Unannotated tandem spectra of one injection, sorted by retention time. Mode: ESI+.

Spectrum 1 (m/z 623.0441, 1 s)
540.0065 100
477.9889 40
558.0160 37
475.9955 23
393.9713 19
455.9866 16
415.9742 14
413.9779 13
541.0093 10
331.9535 8

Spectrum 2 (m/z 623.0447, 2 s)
540.0065 100
477.9887 36
558.0165 28
475.9940 20
393.9719 16
455.9882 14
415.9705 11
413.9762 9
541.0084 8
289.9433 7

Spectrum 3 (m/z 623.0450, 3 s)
540.0057 100
477.9892 35
558.0172 31
475.9938 23
393.9711 19
455.9894 15
415.9736 14
541.0076 11
413.9785 9
331.9536 9

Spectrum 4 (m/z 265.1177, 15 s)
122.0714 100
144.0484 47
81.0456 22
126.0378 6
123.0755 6
113.0309 4
145.0506 3

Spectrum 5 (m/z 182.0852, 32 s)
91.0547 100
95.0496 49
77.0392 25
107.0490 23
119.0517 19
105.0464 15
123.0434 11
92.0583 10
136.0751 8
65.0394 7

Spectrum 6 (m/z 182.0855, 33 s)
91.0544 100
77.0403 24
95.0490 22
107.0500 22
105.0456 19
119.0489 9
92.0563 7
97.9691 5
123.0434 5
108.0536 5

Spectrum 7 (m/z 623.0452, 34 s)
540.0069 100
477.9903 33
558.0164 29
393.9710 18
475.9936 16
455.9881 15
415.9721 12
541.0101 10
413.9785 10
331.9546 7

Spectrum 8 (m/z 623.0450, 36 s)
540.0063 100
558.0170 34
477.9898 33
475.9942 21
393.9721 16
455.9875 15
415.9738 14
541.0087 12
413.9774 12
331.9543 9

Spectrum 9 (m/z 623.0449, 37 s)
540.0062 100
477.9905 34
558.0169 32
475.9936 19
393.9703 19
455.9865 16
415.9717 13
413.9773 9
541.0103 9
331.9550 8

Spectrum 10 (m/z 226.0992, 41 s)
135.0304 100
152.0578 71
110.0351 27
153.0417 14
134.0486 5
136.0336 4

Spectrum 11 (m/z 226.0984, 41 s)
135.0304 100
152.0570 63
110.0354 29
153.0413 11
136.0315 4
107.0356 4

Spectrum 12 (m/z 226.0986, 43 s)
135.0304 100
152.0569 67
110.0352 30
153.0412 14
136.0325 5
107.0355 4

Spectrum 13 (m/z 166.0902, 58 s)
103.0545 100
77.0392 40
120.0809 30
105.0455 27
91.0551 20
95.0497 9
79.0552 7
93.0703 6
102.0469 5
104.0592 5

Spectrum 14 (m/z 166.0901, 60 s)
103.0542 100
77.0393 39
120.0809 28
105.0449 21
91.0542 17
95.0498 7
84.9601 7
118.0659 6
79.0544 6
104.0583 4

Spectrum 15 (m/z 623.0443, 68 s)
540.0060 100
477.9899 34
558.0178 31
393.9719 19
475.9944 18
455.9881 13
415.9743 13
541.0090 11
413.9760 11
331.9543 10

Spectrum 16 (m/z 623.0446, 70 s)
540.0056 100
477.9896 40
558.0168 33
455.9873 19
393.9708 18
475.9957 17
415.9731 14
413.9772 11
541.0088 10
351.9603 7

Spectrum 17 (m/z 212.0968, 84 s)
120.0812 100
148.0755 59
77.0397 39
92.0499 31
84.9608 27
105.0590 27
103.0532 25
135.0317 21
134.0245 19
118.0643 19

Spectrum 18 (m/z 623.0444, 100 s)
540.0065 100
477.9897 45
558.0170 27
393.9713 18
455.9882 18
475.9958 17
415.9727 14
413.9774 12
541.0090 11
331.9551 8

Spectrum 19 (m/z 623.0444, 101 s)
540.0071 100
477.9893 34
558.0182 30
393.9706 19
455.9892 19
475.9928 19
415.9753 11
541.0112 10
413.9785 9
331.9556 8

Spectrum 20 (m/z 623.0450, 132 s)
540.0065 100
558.0185 31
477.9910 30
475.9968 22
455.9884 18
393.9721 18
415.9736 13
413.9784 11
541.0089 10
331.9565 8

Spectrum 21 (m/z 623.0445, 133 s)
540.0062 100
477.9894 41
558.0161 33
475.9933 21
393.9708 18
455.9891 16
415.9736 13
541.0114 13
413.9757 11
331.9536 9

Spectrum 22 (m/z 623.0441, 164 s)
540.0065 100
477.9887 35
558.0172 34
475.9938 21
455.9888 19
393.9713 18
415.9739 14
541.0106 10
413.9786 9
331.9553 8

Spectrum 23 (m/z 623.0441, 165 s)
540.0063 100
477.9897 34
558.0168 33
475.9954 23
455.9874 19
393.9713 16
415.9723 14
413.9801 14
541.0081 12
331.9527 7

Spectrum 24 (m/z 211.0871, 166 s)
139.0372 100
154.0607 40
196.0591 36
126.0668 30
85.0407 26
137.0462 24
151.0621 14
68.0387 14
125.0589 14
83.0614 11

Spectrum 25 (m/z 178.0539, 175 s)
80.0499 100
108.0447 48
81.0337 9
91.0547 6
122.0598 6
109.0476 5

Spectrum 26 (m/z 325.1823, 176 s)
207.1130 100
189.1016 27
107.0609 13
83.0504 9
208.1164 8
82.0647 7
101.0614 7
225.1248 7
146.1030 5
208.0282 5

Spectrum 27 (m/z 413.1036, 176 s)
218.0426 100
178.0493 12
219.0448 11
136.0416 8
196.0616 8
208.0279 7
226.0406 7
190.0183 5
385.0826 4
367.0612 3

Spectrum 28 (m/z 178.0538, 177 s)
80.0500 100
108.0451 21
122.0609 5
81.0331 4
94.0649 4
148.9924 4
136.0379 4
107.0128 4

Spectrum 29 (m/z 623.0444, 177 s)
540.0045 100
477.9897 37
558.0153 27
475.9962 19
455.9868 17
393.9720 14
413.9770 13
415.9722 10
541.0091 8
351.9608 8

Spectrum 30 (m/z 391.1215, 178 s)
178.0504 100
196.0612 69
136.0403 34
179.0538 10
197.0646 6
108.0464 5
137.0414 4
152.0708 3

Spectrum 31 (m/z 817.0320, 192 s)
421.0024 100
419.0046 92
423.0011 24
420.0042 17
422.0060 15
238.9832 7
423.9933 5
221.0191 4
240.9833 4
198.9979 3

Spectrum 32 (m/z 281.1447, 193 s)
124.0873 100
108.0453 92
92.0500 64
186.0327 26
120.0817 22
95.0613 16
122.0719 15
156.0130 15
65.0379 11
80.0500 11

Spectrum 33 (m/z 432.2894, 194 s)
89.0603 100
133.0853 65
177.1107 18
224.9115 8
90.0630 8
100.0756 7

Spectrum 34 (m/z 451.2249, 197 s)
393.2076 100
394.2119 20
323.1646 8

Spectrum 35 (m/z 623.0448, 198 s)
540.0068 100
477.9915 35
558.0170 33
475.9954 18
393.9731 18
455.9899 17
415.9731 13
541.0091 11
413.9762 11
331.9530 8

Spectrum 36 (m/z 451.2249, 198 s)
393.2100 100
394.2158 35
395.2215 30
449.2133 18
161.1073 14

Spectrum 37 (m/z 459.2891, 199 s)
89.0596 100
133.0866 38
177.1121 13
87.0459 11
90.0640 6
131.0703 5
134.0951 5
120.0782 5
140.0702 5

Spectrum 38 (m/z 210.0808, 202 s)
108.0447 100
80.0503 55
136.0392 52
192.0666 11
110.0600 5
109.0482 5
140.9584 4
109.0275 4
92.0486 3
93.0332 3

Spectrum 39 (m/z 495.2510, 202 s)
437.2375 100
438.2415 26
493.2237 10
245.1048 7

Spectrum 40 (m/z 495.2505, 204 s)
437.2361 100
438.2362 26
70.0657 12
493.2332 11
299.0309 9
220.0261 8

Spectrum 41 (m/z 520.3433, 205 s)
133.0859 100
89.0602 89
177.1123 38
503.3037 12
221.1358 5
90.0634 5
265.1665 5
504.3130 3

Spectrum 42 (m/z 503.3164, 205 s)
89.0606 100
133.0863 86
177.1116 19
134.0893 11
87.0441 7
90.0621 4

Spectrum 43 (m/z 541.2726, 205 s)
310.9977 100
213.1587 78
527.1722 78
241.0943 77

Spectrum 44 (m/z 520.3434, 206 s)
133.0859 100
89.0605 71
177.1122 26
134.0903 9
503.3067 8
87.0447 4
221.1413 4
131.0701 3

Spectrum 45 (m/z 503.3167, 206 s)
89.0605 100
133.0851 73
177.1116 19
87.0454 9
90.0634 6
131.0717 5
187.1082 4
178.1186 4
107.0699 4
239.1570 4

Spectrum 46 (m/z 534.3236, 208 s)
481.2646 100
103.0395 75
89.0608 75
133.0869 72
177.1102 44
152.0748 23
531.2141 23
121.0859 20
178.1127 19
87.0445 18

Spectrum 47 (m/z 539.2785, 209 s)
481.2633 100
482.2685 29
378.1254 16
214.1109 14
467.2365 12
537.2554 12

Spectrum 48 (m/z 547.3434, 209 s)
133.0863 100
89.0603 96
177.1117 25
134.0897 8
90.0633 7
87.0447 7
131.0706 5
221.1390 4
178.1155 3

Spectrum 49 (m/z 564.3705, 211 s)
133.0862 100
89.0602 80
177.1124 41
221.1375 10
547.3336 9
134.0908 8
87.0450 7
178.1155 6
131.0701 6
548.3361 5

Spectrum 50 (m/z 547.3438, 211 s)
89.0604 100
133.0858 76
177.1126 20
87.0448 12
90.0642 6
134.0897 6
131.0706 4
175.0972 4

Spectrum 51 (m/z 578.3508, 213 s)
103.0387 100
133.0875 53
89.0595 51
525.2933 47
177.1127 24
175.0987 17
147.0659 16
87.0447 15
327.0960 14
181.0565 12

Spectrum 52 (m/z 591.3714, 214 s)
133.0862 100
89.0603 89
177.1124 32
87.0446 10
134.0895 10
131.0707 8
90.0646 4
175.0986 4
117.0900 4
178.1155 3

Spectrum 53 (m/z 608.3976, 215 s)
133.0863 100
89.0600 73
177.1123 40
591.3598 11
221.1387 8
134.0900 7
87.0442 7
131.0710 6
592.3627 3
90.0633 3

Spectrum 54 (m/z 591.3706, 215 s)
133.0861 100
89.0603 95
177.1126 33
87.0449 10
221.1387 7
131.0725 6
134.0907 6
90.0639 5
175.0976 3

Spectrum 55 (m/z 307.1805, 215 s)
89.0602 100
133.0867 55
203.1081 20
189.0550 17
177.1141 15

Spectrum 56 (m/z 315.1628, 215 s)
233.0719 100
293.1428 93
271.1308 67
277.0963 65
161.0642 59
189.0451 54
89.0596 40
196.0838 35
183.0763 35
145.0181 32

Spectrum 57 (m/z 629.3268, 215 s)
627.3115 100
530.8950 91
454.8503 84

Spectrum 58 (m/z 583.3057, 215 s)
525.2881 100
295.1551 29

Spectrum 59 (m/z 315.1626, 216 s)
233.0710 100
293.1454 97
189.0418 83
89.0608 58
251.0783 50
277.0994 46
183.0761 44
227.1026 39
218.0970 39
207.0526 37

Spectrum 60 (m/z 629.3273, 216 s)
627.3201 100
569.3127 4

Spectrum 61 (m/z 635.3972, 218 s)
133.0861 100
89.0603 92
177.1124 37
87.0443 12
221.1386 10
134.0883 10
131.0697 7
175.0957 5
90.0648 4
178.1142 4

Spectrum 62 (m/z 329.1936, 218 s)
89.0606 100
133.0861 82
177.1133 30
144.0774 12
87.0445 11
327.1849 5
102.0664 5
243.1214 4
217.1047 4
80.0547 3

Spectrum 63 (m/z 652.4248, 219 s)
133.0863 100
89.0601 65
177.1124 41
635.3855 15
134.0892 8
221.1396 8
175.0960 7
131.0707 6
265.1639 6
87.0447 5

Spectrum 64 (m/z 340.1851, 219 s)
337.6706 100
89.0592 55
177.1123 28
233.0705 28
338.1721 27
315.6598 15
133.0844 14
205.0915 12
221.1374 11
251.0826 11

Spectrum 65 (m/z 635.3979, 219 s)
133.0858 100
89.0599 89
177.1127 40
175.0957 8
87.0442 7
131.0714 6
221.1382 5
178.1153 5
134.0895 4
117.0923 4

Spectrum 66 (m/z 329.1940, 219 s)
89.0604 100
133.0865 81
177.1127 38
221.1347 12
144.0759 11
90.0615 9
134.0875 8
303.1476 8
73.0672 8
123.0429 7

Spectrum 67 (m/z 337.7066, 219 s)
277.0942 100
315.1534 98
89.0614 88
233.0710 84
133.0867 77
189.0454 74
251.0840 72
218.0999 51
315.6594 49
293.1444 43

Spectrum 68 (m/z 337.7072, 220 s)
89.0601 100
315.1569 61
196.0861 56
233.0689 52
189.0448 44
277.0969 39
293.1454 36
133.0867 35
218.0990 35
321.1280 33

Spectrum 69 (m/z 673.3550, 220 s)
671.3467 100
613.3317 5
432.0871 5
612.8519 4

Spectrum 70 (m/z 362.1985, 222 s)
359.6853 100
133.0864 97
89.0598 90
177.1128 84
360.1820 37
144.0779 29
359.1813 28
251.0845 15
338.1752 15
196.0839 14

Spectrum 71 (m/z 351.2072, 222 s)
89.0603 100
133.0866 92
177.1120 41
144.0768 13
221.1358 11
166.0901 7
102.0677 7
217.1056 6
80.0554 6
124.0804 5

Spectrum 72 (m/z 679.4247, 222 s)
133.0863 100
89.0599 80
177.1121 37
221.1400 9
134.0897 7
87.0439 7
131.0701 5
178.1200 5
175.0950 4

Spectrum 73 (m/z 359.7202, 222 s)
133.0863 100
89.0605 92
177.1117 55
337.1702 53
277.0968 35
144.0778 30
218.0980 28
196.0847 21
240.1140 20
233.0715 20

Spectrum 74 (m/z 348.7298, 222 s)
89.0603 100
133.0861 79
177.1135 36
124.0806 12
102.0681 12
80.0552 6
221.1395 6
131.0731 5
87.0448 5
90.0634 5

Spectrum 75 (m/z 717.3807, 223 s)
717.3674 100
717.2861 2
717.4750 2

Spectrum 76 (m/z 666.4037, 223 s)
133.0859 100
103.0384 89
622.0314 57
147.0642 49
177.1138 42
649.3602 31
319.1330 30
89.0595 24

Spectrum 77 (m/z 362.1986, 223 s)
359.6832 100
133.0849 99
89.0601 91
177.1100 35
337.6725 34
359.1901 25
218.0982 20
315.6573 19
360.6819 18
166.0863 17

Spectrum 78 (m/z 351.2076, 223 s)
89.0602 100
133.0861 77
177.1111 25
221.1385 16
131.0704 11
87.0437 10
80.0551 10
102.0673 9
178.1178 9
331.1718 8

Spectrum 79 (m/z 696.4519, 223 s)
133.0864 100
89.0598 63
177.1117 39
134.0894 11
679.4087 10
221.1387 9
87.0439 7
131.0697 7
680.4059 5
265.1644 5

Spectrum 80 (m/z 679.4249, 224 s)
133.0866 100
89.0600 92
177.1113 49
87.0444 17
134.0897 14
131.0700 11
178.1155 11
175.0966 8
265.1656 4
207.1374 4

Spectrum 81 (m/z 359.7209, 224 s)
89.0607 100
133.0860 84
177.1137 63
337.1660 43
240.1125 25
262.1270 23
277.1003 22
174.0718 19
233.0708 18
321.1191 17

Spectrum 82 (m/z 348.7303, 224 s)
89.0608 100
133.0875 77
177.1109 40
87.0437 15
124.0808 12
102.0670 9
73.0296 9
287.1305 8
80.0551 7
86.0970 7

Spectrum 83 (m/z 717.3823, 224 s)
715.3787 100
348.1572 39
341.0254 37
635.2806 29

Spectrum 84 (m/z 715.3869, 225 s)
657.3709 100
425.1321 66

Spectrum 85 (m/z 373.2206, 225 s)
89.0602 100
133.0866 92
177.1132 50
144.0780 18
221.1379 17
124.0817 10
135.1003 9
166.0892 9
347.1771 9
122.0634 9

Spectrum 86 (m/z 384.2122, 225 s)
381.6967 100
89.0602 86
133.0852 45
177.1138 33
359.6850 24
382.2014 23
144.0771 23
381.1936 23
359.1794 15
221.1412 14

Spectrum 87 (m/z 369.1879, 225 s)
89.0606 100
133.0862 98
177.1118 34
102.0679 14
80.0556 13
124.0813 12
131.0699 10
155.0999 10
87.0454 9
134.0880 7

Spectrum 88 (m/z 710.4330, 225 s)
133.0868 100
177.1104 43
89.0614 41
103.0409 36
147.0657 32
131.0717 16
265.1681 15
657.3609 14

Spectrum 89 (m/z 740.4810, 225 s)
133.0863 100
89.0601 58
177.1123 53
723.4362 21
221.1387 13
131.0705 11
134.0900 9
265.1648 9
175.0946 8
87.0442 7

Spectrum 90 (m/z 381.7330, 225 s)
133.0861 100
89.0599 87
177.1126 57
359.1838 39
144.0774 34
166.0900 26
221.1388 18
196.0861 16
262.1253 13
218.0991 13

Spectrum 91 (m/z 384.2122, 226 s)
89.0597 100
381.6975 67
133.0862 67
177.1125 38
144.0771 25
382.1950 13
359.1823 11
381.1975 11
359.6827 10
188.1041 9

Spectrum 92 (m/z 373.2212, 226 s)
89.0600 100
133.0866 76
177.1127 42
144.0766 18
221.1388 7
134.0889 7
102.0687 6
166.0878 6
87.0462 6
124.0808 5

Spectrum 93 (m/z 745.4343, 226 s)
89.0604 100
133.0868 85
178.1170 45
177.1108 34

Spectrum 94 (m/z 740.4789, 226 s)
133.0857 100
89.0597 63
177.1130 50
723.4388 19
175.0963 14
221.1378 13
87.0443 8
724.4407 8
131.0696 8
134.0909 8

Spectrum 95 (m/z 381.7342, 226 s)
89.0599 100
133.0867 79
177.1128 42
359.1815 38
144.0775 37
240.1136 21
359.6871 20
277.0952 17
218.1007 13
233.0690 13

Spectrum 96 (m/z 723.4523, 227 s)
89.0605 100
133.0867 90
177.1109 45
87.0453 20
175.0966 14
221.1409 9
131.0680 7
178.1161 6
265.1641 4

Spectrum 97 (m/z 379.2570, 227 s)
133.0868 100
89.0604 66
359.1783 45
262.1244 36
177.1143 30
144.0767 29
218.1003 25
321.1230 24
221.1388 18
131.0713 16

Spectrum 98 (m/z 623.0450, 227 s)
540.0057 100
477.9891 36
558.0165 30
475.9929 21
455.9852 20
393.9716 18
415.9718 16
413.9760 12
541.0074 11
331.9543 10

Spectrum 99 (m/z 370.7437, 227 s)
89.0595 100
133.0861 90
177.1135 34
80.0545 23
221.1370 14
144.0776 11
102.0685 8
73.0293 8
124.0820 8
111.0722 7

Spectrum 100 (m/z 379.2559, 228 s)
89.0599 100
133.0862 73
177.1092 48
277.1017 31
144.0816 26
166.0877 22
359.1802 22
321.1221 19
240.1119 17
233.0630 15

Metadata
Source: Homo sapiens
Instrument: maXis
Preparation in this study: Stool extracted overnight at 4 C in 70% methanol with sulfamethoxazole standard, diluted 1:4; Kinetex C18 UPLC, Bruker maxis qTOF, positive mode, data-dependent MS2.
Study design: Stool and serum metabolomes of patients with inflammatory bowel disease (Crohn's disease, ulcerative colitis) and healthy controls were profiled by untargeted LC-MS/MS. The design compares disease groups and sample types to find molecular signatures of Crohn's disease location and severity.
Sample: material: feces; clinical group: ulcerative colitis
Project: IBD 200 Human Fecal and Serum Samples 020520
